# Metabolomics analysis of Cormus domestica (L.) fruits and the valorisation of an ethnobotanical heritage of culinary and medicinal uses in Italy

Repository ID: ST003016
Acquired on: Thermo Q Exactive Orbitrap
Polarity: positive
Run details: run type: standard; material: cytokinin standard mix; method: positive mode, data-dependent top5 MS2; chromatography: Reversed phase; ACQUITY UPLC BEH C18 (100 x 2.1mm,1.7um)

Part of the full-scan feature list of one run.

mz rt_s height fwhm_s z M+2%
120.9945 476 1.8e5 78 - -
249.1848 477 1.5e6 4 - -
271.1667 477 1.1e6 3 - -
228.2320 477 9.1e5 4 - -
229.1797 477 4.7e5 6 - -
124.0968 477 1.5e5 5 - -
183.9883 478 5.8e5 3 - -
269.1723 478 5.0e5 4 - -
192.9755 478 2.5e5 116 - -
165.0913 478 1.9e5 19 - -
146.9739 478 1.8e5 39 - -
165.1272 479 1.1e6 4 - -
266.1515 479 1.0e6 4 - -
298.1779 479 4.3e5 3 - -
211.1693 479 3.0e5 10 - -
243.1953 479 1.8e5 3 - -
182.9820 479 1.7e5 11 - -
247.1303 479 1.0e6 4 - -
249.1459 479 9.3e5 4 - -
338.1666 479 7.0e5 3 - -
315.1778 479 4.5e5 6 - -
184.9770 479 4.3e5 218 - -
209.1539 479 3.8e5 6 - -
352.1823 479 3.0e5 3 - -
227.1640 479 2.1e5 11 - -
130.0498 479 1.5e5 17 - -
114.0399 479 1.3e5 11 - -
447.2926 480 1.4e6 7 1 -
74.0599 480 9.3e5 270 - -
115.0388 480 3.7e5 14 - -
233.1511 480 3.3e5 5 - -
425.3105 480 2.7e5 6 - -
213.1847 481 4.6e5 7 - -
442.3373 481 3.7e5 7 - -
295.1879 482 5.1e5 7 - -
225.1959 482 4.3e5 4 - -
107.9597 482 3.2e5 228 - -
119.9867 482 2.1e5 16 - -
255.1953 482 1.8e5 7 - -
198.1851 483 1.1e6 4 - -
277.1773 483 7.3e5 14 - -
105.9629 483 4.7e5 272 - -
176.9882 483 2.8e5 249 - -
149.0179 483 2.8e5 20 - -
194.9751 483 2.3e5 140 - -
90.0913 483 1.8e5 29 - -
181.0020 483 1.7e5 18 - -
83.0490 483 1.5e5 10 - -
160.0054 483 1.3e6 192 - -
182.9854 483 6.0e5 126 - -
190.9792 483 5.1e5 144 - -
139.9878 483 3.5e5 152 - -
153.0522 483 1.9e5 87 - -
197.0104 483 1.8e5 33 - -
223.1692 484 1.3e6 5 - -
225.1458 484 6.3e5 7 - -
120.9945 484 2.0e5 24 - -
321.1670 484 1.7e5 7 - -
207.1742 485 8.9e5 5 - -
234.1698 485 3.9e5 4 - -
127.0750 485 2.9e5 11 - -
160.9529 485 2.0e5 22 - -
111.1167 485 1.6e5 7 - -
221.1535 486 6.6e5 4 - -
225.1848 486 6.2e5 5 - -
159.1571 486 3.5e5 7 - -
239.1638 487 1.2e6 4 - -
205.1585 487 9.1e5 4 - -
183.0804 487 5.7e5 3 - -
171.9889 487 4.1e5 116 - -
285.1675 487 2.6e5 54 - -
307.1514 487 2.3e5 7 - -
210.1487 487 1.5e5 11 - -
325.1620 488 5.8e5 5 - -
349.1983 488 2.2e5 5 - -
193.1586 488 1.7e5 4 - -
269.1746 488 1.2e6 4 - -
251.1636 488 7.5e5 5 - -
229.0834 488 3.0e5 4 - -
341.1931 489 3.0e5 4 - -
319.1877 489 2.6e5 15 - -
184.1695 489 2.1e5 6 - -
319.1515 490 1.3e6 3 - -
235.1302 490 7.5e5 11 - -
223.1673 490 4.8e5 8 - -
195.1382 490 4.4e5 7 - -
309.1672 490 3.6e5 21 - -
115.0375 490 3.3e5 14 - -
227.1640 490 2.8e5 9 - -
183.1742 490 2.4e5 11 - -
133.1011 490 1.7e5 19 - -
142.9619 490 1.6e5 13 - -
201.0729 490 1.6e5 17 - -
157.9777 490 1.5e5 9 - -
297.1691 491 1.2e6 4 - -
167.1429 491 3.6e5 15 - -
397.1831 491 3.0e5 3 - -
127.0751 491 2.8e5 7 - -
177.1272 491 2.5e5 19 - -
113.9636 491 1.6e5 13 - -
